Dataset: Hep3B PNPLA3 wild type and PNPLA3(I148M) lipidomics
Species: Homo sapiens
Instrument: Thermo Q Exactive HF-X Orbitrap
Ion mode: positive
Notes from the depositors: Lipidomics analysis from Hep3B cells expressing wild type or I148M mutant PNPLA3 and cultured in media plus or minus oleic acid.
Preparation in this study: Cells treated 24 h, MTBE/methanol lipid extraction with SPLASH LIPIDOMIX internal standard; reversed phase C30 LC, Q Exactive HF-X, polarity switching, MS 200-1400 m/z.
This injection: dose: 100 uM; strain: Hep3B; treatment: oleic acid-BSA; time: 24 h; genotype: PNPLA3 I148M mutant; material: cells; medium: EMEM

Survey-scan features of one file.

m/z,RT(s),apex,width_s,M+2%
774.5279,641,1.3e6,6,-
1433.1025,641,8.3e5,10,-
667.6133,642,6.9e6,10,12
812.5434,642,6.1e6,7,-
778.5351,642,3.8e6,8,-
729.6622,642,3.7e6,6,-
558.4847,642,3.1e6,5,-
661.5279,642,2.6e6,6,-
745.6545,642,2.2e6,6,-
709.5825,642,1.5e6,18,-
820.5865,642,1.3e6,31,-
684.6101,642,9.7e5,17,-
438.3781,642,7.2e5,6,-
1509.1365,643,5.3e6,6,38
702.6514,643,4.0e6,11,-
776.5812,643,3.2e6,12,-
844.5253,643,1.7e6,9,-
766.5717,643,9.9e5,5,-
556.4412,643,8.4e5,11,-
950.8021,643,6.8e5,4,-
1612.1291,644,3.0e6,4,52
806.4978,644,1.8e6,4,-
1409.1034,645,2.7e6,9,37
798.5282,645,1.4e6,8,-
908.6153,645,1.4e6,8,-
227.0700,645,9.7e5,20,-
806.1469,645,6.2e5,4,-
1513.1022,646,4.3e6,10,-
1515.1105,646,1.1e6,13,-
1638.1457,646,1.1e6,10,-
715.5087,646,9.4e5,10,-
201.6385,646,7.7e5,8,-
201.6434,646,7.6e5,9,-
821.5867,646,7.4e5,4,-
1441.2128,646,5.9e5,4,-
707.6121,647,2.1e6,11,-
813.3081,647,1.6e6,11,-
799.9128,647,1.6e6,10,-
807.4839,647,1.2e6,6,-
748.5107,647,1.2e6,21,-
732.8127,647,1.0e6,7,-
678.5072,647,9.4e5,12,-
799.5296,647,8.3e5,5,-
831.5618,647,7.9e5,11,-
760.6280,648,7.6e6,8,14
706.4649,648,5.8e6,12,-
706.4794,648,4.7e6,10,-
858.5987,648,1.7e6,12,-
712.5451,648,1.5e6,5,-
734.5156,648,1.2e6,4,-
701.0817,649,4.2e6,8,-
707.5997,649,3.9e6,9,-
702.0715,649,1.7e6,11,-
723.6006,649,1.6e6,12,-
744.4952,650,3.6e6,10,-
713.0731,650,2.0e6,8,-
1444.1773,650,1.6e6,6,-
706.1907,650,1.3e6,6,-
785.5795,650,8.5e5,4,-
722.5517,651,4.9e6,8,-
1512.0991,651,4.8e6,11,-
712.0582,651,3.9e6,8,-
1514.1070,651,2.3e6,12,-
825.6072,651,1.4e6,9,-
706.8954,651,1.3e6,10,-
839.6502,651,1.2e6,6,-
826.5984,652,7.6e5,5,-
208.1475,652,5.6e5,6,-
786.5027,653,4.1e6,7,-
1566.1362,653,1.5e6,11,-
758.3823,653,1.2e6,4,-
1570.0850,653,1.1e6,5,-
866.5676,653,1.0e6,6,-
1528.0362,654,6.5e6,5,57
1596.1006,654,3.6e6,5,47
714.5052,654,2.0e6,17,-
751.5717,654,1.8e6,10,-
706.4239,654,1.1e6,9,-
667.6603,654,9.7e5,13,-
518.4924,654,8.2e5,5,-
1554.0516,654,7.6e6,7,56
520.5086,654,2.6e6,6,-
214.3797,654,2.0e6,5,-
521.5118,654,1.6e6,4,-
658.5086,654,1.3e6,13,-
1468.0953,655,1.2e6,12,-
657.5924,655,8.9e5,11,-
1435.1229,655,8.5e5,4,-
930.6024,657,2.5e6,9,-
653.5485,657,1.7e6,5,-
1622.1149,657,1.7e6,9,52
1494.1078,657,1.3e6,6,-
664.4916,658,3.1e6,7,-
792.5878,658,1.1e6,3,-
797.0727,659,2.2e6,7,-
798.0884,659,1.2e6,6,-
904.5894,661,3.2e6,7,-
928.5902,662,5.2e6,6,-
727.7845,662,2.7e6,17,-
784.0834,662,2.1e6,7,-
739.5963,662,2.0e6,7,-
1544.0641,662,1.9e6,6,-
911.5644,662,1.7e6,4,-
1917.8512,662,1.6e6,4,-
796.5851,662,1.3e6,6,-
1548.0994,662,5.0e6,6,53
739.3964,662,2.3e6,16,-
771.5125,662,1.7e6,16,-
736.5659,663,6.4e6,17,-
1572.1009,663,3.3e6,7,51
732.6519,664,4.2e6,19,-
732.4315,664,2.9e6,7,-
732.2027,664,1.8e6,3,-
1536.0963,664,1.4e6,4,-
738.3864,665,3.8e6,9,-
726.7883,665,3.8e6,8,-
804.5493,666,5.5e6,10,-
1564.1288,666,3.2e6,9,-
854.5746,667,4.5e6,6,-
732.9085,667,2.9e6,5,-
1486.0814,667,2.7e6,6,-
752.5232,667,2.2e6,6,-
786.5792,667,2.1e6,7,-
884.6133,667,1.8e6,12,-
789.0042,667,1.0e6,8,-
577.5190,668,5.7e6,7,-
549.4870,668,4.3e6,11,-
1493.1232,668,3.9e6,16,-
770.5076,668,2.5e6,21,-
1422.0514,668,2.4e6,9,65
1512.0978,668,2.2e6,6,-
1539.1163,668,1.1e6,12,-
214.3836,669,3.4e6,20,-
805.5535,669,3.0e6,7,-
717.5879,670,1.4e6,10,-
736.5115,671,3.6e6,11,-
1448.0673,671,3.1e6,10,-
862.5580,672,4.2e6,10,-
836.6063,672,1.5e6,5,-
830.5670,673,4.9e6,12,-
1617.1682,673,2.8e6,4,-
1595.1095,674,5.2e6,6,46
651.5344,674,4.0e6,9,-
1590.1472,674,2.6e6,11,69
1594.1039,674,2.5e6,4,-
1671.1410,674,2.2e6,3,-
781.5538,675,5.7e6,18,-
1621.1237,675,4.9e6,6,43
885.5460,675,2.4e6,4,-
801.9077,675,1.5e6,8,-
758.3954,675,1.4e6,7,-
202.1472,675,1.1e6,8,-
1603.0767,675,4.2e6,7,40
758.6728,675,3.6e6,19,-
1577.0613,675,2.1e6,6,-
783.6150,675,1.5e6,4,-
202.1426,675,1.0e6,10,-
1472.0677,676,6.4e6,9,87
842.5686,676,3.5e6,8,-
506.4928,676,2.0e6,8,-
820.5868,676,1.3e6,10,-
302.7931,676,1.3e6,33,-
1480.0368,677,5.3e6,5,63
1548.0987,677,5.2e6,8,-
214.3816,677,3.6e6,20,-
1456.0370,677,2.4e6,6,-
1629.0889,677,2.2e6,7,-
524.5035,677,2.1e6,8,-
796.5240,677,2.1e6,15,-
1520.0827,677,2.0e6,4,-
752.5007,679,4.4e6,9,-
764.7100,679,4.4e6,18,-
758.4406,679,2.4e6,7,-
765.7270,679,2.1e6,10,-
753.4918,679,2.0e6,12,-
1502.0392,679,1.9e6,3,-
1574.1146,680,3.3e6,10,-
1627.0801,680,3.2e6,8,-
1528.0578,680,2.4e6,10,99
758.1980,680,1.6e6,10,-
930.6058,681,7.3e6,6,18
1649.0832,681,1.6e6,6,-
913.5801,681,1.6e6,5,-
1645.1266,682,5.2e6,8,42
653.5492,682,5.0e6,6,-
1619.1084,682,1.9e6,6,-
778.5372,682,2.8e6,11,-
341.3045,682,2.3e6,4,-
551.5027,682,1.9e6,8,-
1791.1482,683,5.9e6,4,59
1775.1254,683,1.6e6,5,-
214.3858,683,1.5e6,6,-
628.5684,683,1.3e6,5,-
925.5127,683,1.0e6,3,-
761.3655,684,9.4e5,6,-
909.5448,685,3.6e6,10,-
760.3745,685,1.7e6,10,-
803.6097,685,1.0e6,6,-
1671.1391,685,9.8e5,7,-
339.2889,685,9.1e5,19,-
